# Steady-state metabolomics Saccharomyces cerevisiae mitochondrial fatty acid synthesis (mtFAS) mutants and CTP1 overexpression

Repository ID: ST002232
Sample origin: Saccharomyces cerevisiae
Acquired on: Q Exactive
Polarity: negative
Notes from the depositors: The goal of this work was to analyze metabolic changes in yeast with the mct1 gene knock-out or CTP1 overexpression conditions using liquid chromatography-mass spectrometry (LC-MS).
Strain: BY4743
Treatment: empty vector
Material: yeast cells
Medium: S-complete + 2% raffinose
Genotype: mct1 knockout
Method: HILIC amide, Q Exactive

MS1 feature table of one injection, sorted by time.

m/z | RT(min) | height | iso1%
175.062 | 9.50 | 4.2e6 | -
136.892 | 9.50 | 2.8e6 | -
486.158 | 9.50 | 2.4e6 | 15
90.010 | 9.50 | 2.9e6 | -
134.036 | 9.50 | 2.4e6 | 7
120.057 | 9.50 | 2.3e6 | -
195.051 | 9.50 | 2.2e6 | -
132.057 | 9.51 | 3.7e6 | 6
83.025 | 9.51 | 3.3e6 | -
107.037 | 9.51 | 2.6e6 | -
145.052 | 9.51 | 2.6e6 | 9
148.052 | 9.51 | 2.3e6 | 10
171.068 | 9.51 | 2.1e6 | -
109.041 | 9.51 | 5.4e6 | 4
91.030 | 9.51 | 4.3e6 | 4
586.096 | 9.52 | 7.7e6 | -
130.041 | 9.52 | 3.4e6 | 8
131.037 | 9.52 | 2.5e6 | 6
134.895 | 9.53 | 6.0e6 | -
175.062 | 9.53 | 2.8e6 | -
99.009 | 9.53 | 6.4e6 | -
83.025 | 9.53 | 2.7e6 | -
187.109 | 9.55 | 1.1e7 | -
99.009 | 9.55 | 1.1e7 | 4
134.895 | 9.55 | 6.5e6 | -
175.061 | 9.55 | 4.5e6 | -
216.944 | 9.55 | 4.4e6 | -
195.051 | 9.55 | 3.1e6 | 7
188.057 | 9.55 | 2.4e6 | -
106.041 | 9.56 | 1.3e7 | -
73.030 | 9.56 | 1.0e7 | -
83.025 | 9.56 | 2.7e6 | -
85.005 | 9.57 | 2.5e6 | 3
109.041 | 9.58 | 2.5e6 | -
73.032 | 9.59 | 1.1e7 | -
106.041 | 9.59 | 9.9e6 | -
115.921 | 9.59 | 3.2e6 | -
116.036 | 9.59 | 2.8e6 | -
147.030 | 9.59 | 2.3e6 | -
90.010 | 9.60 | 2.2e6 | -
586.096 | 9.60 | 6.0e6 | 20
486.158 | 9.61 | 3.6e6 | -
99.009 | 9.63 | 1.5e7 | 4
134.895 | 9.63 | 1.1e7 | -
175.061 | 9.63 | 8.1e6 | 8
216.945 | 9.63 | 7.5e6 | -
147.030 | 9.63 | 7.4e6 | -
73.031 | 9.63 | 7.1e6 | -
195.051 | 9.63 | 5.4e6 | -
188.057 | 9.63 | 4.4e6 | -
129.020 | 9.63 | 3.9e6 | -
136.892 | 9.63 | 3.5e6 | -
115.921 | 9.63 | 2.9e6 | -
106.041 | 9.64 | 1.7e7 | -
116.036 | 9.64 | 5.3e6 | -
109.041 | 9.64 | 3.9e6 | -
83.025 | 9.64 | 3.2e6 | -
89.044 | 9.64 | 3.0e6 | -
586.096 | 9.65 | 2.9e6 | -
178.051 | 9.65 | 2.4e6 | -
106.041 | 9.66 | 1.5e7 | -
73.029 | 9.66 | 1.3e7 | -
83.025 | 9.66 | 3.5e6 | -
99.009 | 9.66 | 3.3e6 | -
90.010 | 9.66 | 2.8e6 | -
134.895 | 9.67 | 1.3e7 | -
175.061 | 9.67 | 1.0e7 | 7
216.945 | 9.67 | 9.9e6 | -
195.051 | 9.67 | 6.7e6 | 6
188.057 | 9.67 | 5.9e6 | 8
486.158 | 9.67 | 4.8e6 | 21
136.892 | 9.67 | 3.6e6 | -
361.089 | 9.67 | 3.0e6 | -
128.036 | 9.68 | 2.1e6 | -
147.030 | 9.69 | 1.6e7 | 6
99.009 | 9.69 | 7.0e6 | -
178.051 | 9.70 | 2.7e6 | -
129.020 | 9.70 | 1.2e7 | -
216.945 | 9.70 | 6.4e6 | -
115.921 | 9.70 | 2.7e6 | -
83.025 | 9.71 | 4.6e6 | -
109.041 | 9.71 | 4.0e6 | -
90.010 | 9.71 | 3.5e6 | -
91.030 | 9.71 | 3.2e6 | -
93.010 | 9.71 | 3.0e6 | -
122.036 | 9.71 | 3.0e6 | -
130.041 | 9.71 | 2.9e6 | -
134.036 | 9.71 | 2.8e6 | 7
131.037 | 9.71 | 2.4e6 | -
116.026 | 9.71 | 2.2e6 | -
132.057 | 9.71 | 2.6e6 | 6
145.052 | 9.71 | 2.2e6 | 9
116.036 | 9.72 | 4.2e6 | 4
73.029 | 9.73 | 1.0e7 | 4
99.009 | 9.73 | 2.8e6 | -
134.895 | 9.74 | 9.9e6 | -
216.944 | 9.74 | 3.7e6 | -
188.057 | 9.74 | 3.1e6 | 7
136.892 | 9.74 | 2.9e6 | -
106.041 | 9.76 | 1.1e7 | -
175.061 | 9.76 | 5.6e6 | -
116.036 | 9.76 | 5.2e6 | -
99.009 | 9.76 | 4.9e6 | -
195.051 | 9.76 | 4.7e6 | -
89.044 | 9.76 | 3.6e6 | 14
109.041 | 9.76 | 3.1e6 | -
83.025 | 9.76 | 2.8e6 | -
101.025 | 9.76 | 2.5e6 | -
188.057 | 9.76 | 2.3e6 | -
98.025 | 9.76 | 2.1e6 | -
178.051 | 9.77 | 4.2e6 | -
73.029 | 9.78 | 1.4e7 | -
99.009 | 9.78 | 3.9e6 | -
106.041 | 9.79 | 1.3e7 | -
116.036 | 9.80 | 4.8e6 | 5
109.041 | 9.80 | 3.7e6 | -
83.025 | 9.80 | 3.6e6 | -
89.044 | 9.80 | 3.3e6 | -
122.036 | 9.80 | 2.3e6 | -
134.895 | 9.81 | 1.4e7 | -
175.061 | 9.81 | 8.7e6 | 7
116.929 | 9.81 | 8.2e6 | -
195.051 | 9.81 | 5.5e6 | 8
136.892 | 9.81 | 4.7e6 | -
216.945 | 9.81 | 4.3e6 | -
361.089 | 9.81 | 3.7e6 | 14
85.030 | 9.81 | 3.6e6 | -
101.025 | 9.81 | 3.2e6 | -
334.070 | 9.81 | 3.0e6 | 11
115.921 | 9.81 | 3.0e6 | -
184.955 | 9.81 | 2.5e6 | -
188.057 | 9.81 | 2.4e6 | -
132.868 | 9.81 | 2.1e6 | -
73.029 | 9.81 | 1.1e7 | -
118.051 | 9.81 | 6.5e6 | -
99.009 | 9.81 | 3.0e6 | -
178.051 | 9.82 | 4.3e6 | -
90.010 | 9.82 | 3.6e6 | -
130.041 | 9.82 | 3.3e6 | -
131.037 | 9.82 | 2.4e6 | -
120.057 | 9.82 | 2.2e6 | -
111.020 | 9.84 | 2.3e6 | -
106.041 | 9.84 | 1.3e7 | 6
73.029 | 9.84 | 1.2e7 | -
134.895 | 9.84 | 6.1e6 | -
116.036 | 9.84 | 5.5e6 | 4
109.041 | 9.84 | 4.3e6 | -
74.025 | 9.84 | 3.7e6 | -
101.025 | 9.84 | 3.4e6 | -
85.004 | 9.84 | 3.4e6 | -
83.025 | 9.84 | 3.4e6 | 4
178.051 | 9.84 | 3.3e6 | -
99.009 | 9.84 | 3.2e6 | -
98.025 | 9.84 | 2.7e6 | 6
122.036 | 9.84 | 2.7e6 | -
85.030 | 9.84 | 2.6e6 | -
91.030 | 9.84 | 2.5e6 | -
130.041 | 9.84 | 2.1e6 | -
178.051 | 9.87 | 3.6e6 | -
334.070 | 9.87 | 2.3e6 | -
195.051 | 9.88 | 5.6e6 | 7
73.029 | 9.88 | 1.0e7 | -
175.061 | 9.88 | 7.5e6 | 7
361.089 | 9.88 | 3.8e6 | 11
246.955 | 9.88 | 3.0e6 | -
103.040 | 9.88 | 2.6e6 | -
74.025 | 9.89 | 7.8e6 | -
116.036 | 9.89 | 4.8e6 | -
101.025 | 9.89 | 4.2e6 | -
72.009 | 9.89 | 4.0e6 | -
85.030 | 9.89 | 3.0e6 | -
99.009 | 9.89 | 2.5e6 | -
98.025 | 9.89 | 2.4e6 | -
111.020 | 9.89 | 2.1e6 | -
83.025 | 9.89 | 4.6e6 | -
91.030 | 9.89 | 4.2e6 | -
132.057 | 9.89 | 3.6e6 | 8
130.041 | 9.89 | 3.4e6 | -
90.010 | 9.89 | 3.1e6 | -
134.036 | 9.89 | 3.0e6 | -
131.037 | 9.89 | 2.6e6 | -
148.052 | 9.89 | 2.6e6 | -
145.052 | 9.89 | 2.2e6 | -
116.026 | 9.89 | 2.2e6 | -
92.026 | 9.89 | 2.1e6 | -
134.895 | 9.90 | 1.4e7 | -
116.929 | 9.90 | 8.4e6 | -
136.892 | 9.90 | 4.7e6 | -
184.955 | 9.90 | 4.1e6 | -
115.921 | 9.90 | 3.3e6 | -
486.158 | 9.90 | 2.7e6 | -
274.074 | 9.90 | 2.3e6 | -
106.041 | 9.92 | 1.1e7 | -
109.041 | 9.92 | 3.7e6 | -
116.036 | 9.92 | 3.2e6 | -
83.025 | 9.92 | 3.0e6 | -
89.044 | 9.92 | 2.3e6 | -
74.025 | 9.92 | 1.2e7 | 2
73.029 | 9.92 | 6.9e6 | -
72.009 | 9.92 | 5.4e6 | -
